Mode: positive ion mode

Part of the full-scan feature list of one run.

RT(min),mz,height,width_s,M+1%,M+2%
6.99,100.510,1.8e1,4,-,-
7.00,201.014,2.0e1,6,-,-
7.01,186.966,2.7e1,3,-,-
7.02,139.988,1.5e1,5,-,-
7.02,498.137,1.1e1,7,-,-
7.04,714.068,3.5e1,5,-,-
7.04,169.977,1.1e1,5,-,-
7.04,115.964,1.0e1,11,-,-
7.05,142.968,8.1e0,4,-,-
7.06,428.033,9.1e0,4,-,-
7.08,111.983,1.8e1,4,-,-
7.08,100.509,1.3e1,4,-,-
7.08,1705.326,9.1e0,4,-,-
7.09,154.999,2.9e1,6,-,-
7.11,107.087,1.6e1,7,-,-
7.11,356.067,1.0e1,6,-,-
7.12,257.194,5.6e1,6,-,-
7.12,360.283,5.4e1,7,-,-
7.12,159.119,5.0e1,6,-,-
7.12,603.424,3.8e1,4,-,-
7.13,374.298,5.3e1,5,33,-
7.13,213.153,5.2e1,4,-,-
7.13,307.092,3.7e1,6,-,-
7.13,267.072,3.0e1,5,-,-
7.13,133.104,2.8e1,7,-,-
7.13,135.118,2.8e1,4,-,-
7.13,594.292,1.8e1,5,-,-
7.14,177.132,4.2e1,5,-,-
7.14,621.443,3.4e1,4,-,-
7.14,692.358,1.9e1,3,-,-
7.14,167.145,1.9e1,6,-,-
7.15,177.128,5.5e1,6,-,-
7.15,1094.501,1.6e1,5,-,-
7.15,382.164,1.3e1,3,-,-
7.15,360.276,4.7e1,10,-,-
7.15,169.980,1.1e1,4,-,-
7.15,381.166,1.0e1,4,-,-
7.16,235.171,3.0e1,5,-,-
7.16,133.108,2.0e1,9,-,-
7.17,497.145,5.2e1,6,-,-
